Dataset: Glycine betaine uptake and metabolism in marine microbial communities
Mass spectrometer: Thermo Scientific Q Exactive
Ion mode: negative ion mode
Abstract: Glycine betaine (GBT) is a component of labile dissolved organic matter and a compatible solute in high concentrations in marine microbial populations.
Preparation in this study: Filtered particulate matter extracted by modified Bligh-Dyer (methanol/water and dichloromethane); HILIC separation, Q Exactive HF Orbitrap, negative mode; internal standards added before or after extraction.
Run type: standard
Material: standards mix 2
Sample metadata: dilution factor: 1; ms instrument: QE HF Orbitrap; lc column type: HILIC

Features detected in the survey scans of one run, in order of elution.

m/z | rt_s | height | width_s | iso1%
177.0776 | 115 | 1.9e5 | 13 | -
60.8696 | 117 | 6.2e5 | 11 | -
545.2354 | 117 | 3.0e5 | 7 | 42
68.0130 | 117 | 5.4e5 | 4 | -
105.0447 | 117 | 5.0e5 | 11 | -
148.0508 | 117 | 4.6e5 | 10 | -
163.0617 | 117 | 4.3e5 | 10 | -
130.0401 | 117 | 4.2e5 | 15 | -
136.0507 | 117 | 4.2e5 | 12 | -
171.0669 | 117 | 4.1e5 | 7 | -
111.0553 | 117 | 3.9e5 | 10 | -
150.0665 | 117 | 3.7e5 | 14 | -
110.0349 | 117 | 3.2e5 | 14 | -
95.0240 | 117 | 3.2e5 | 16 | -
103.9978 | 117 | 8.7e4 | 6 | -
115.0026 | 118 | 1.4e5 | 9 | -
416.1776 | 119 | 5.5e5 | 8 | 37
213.0731 | 119 | 1.5e5 | 11 | -
138.0188 | 119 | 1.1e5 | 4 | -
60.9671 | 120 | 5.7e5 | 7 | -
61.0171 | 121 | 5.0e5 | 13 | -
199.1700 | 121 | 2.7e5 | 34 | -
221.1545 | 121 | 9.3e4 | 7 | -
228.0985 | 123 | 2.2e5 | 15 | -
123.9010 | 123 | 1.7e5 | 15 | -
534.1128 | 123 | 1.1e5 | 9 | -
442.1568 | 124 | 2.4e5 | 9 | -
60.9783 | 124 | 2.1e5 | 25 | -
139.9372 | 124 | 1.8e5 | 112 | -
154.0866 | 124 | 1.3e5 | 7 | -
61.0359 | 125 | 2.9e5 | 45 | -
399.0847 | 125 | 2.8e5 | 11 | -
165.0402 | 127 | 4.2e5 | 7 | -
188.0712 | 127 | 3.7e5 | 7 | -
171.1384 | 127 | 3.2e5 | 44 | -
63.9995 | 127 | 1.6e5 | 14 | -
184.9373 | 127 | 1.0e5 | 14 | -
82.0399 | 128 | 5.5e5 | 5 | -
65.0134 | 128 | 4.8e5 | 12 | -
145.0510 | 128 | 4.0e5 | 10 | -
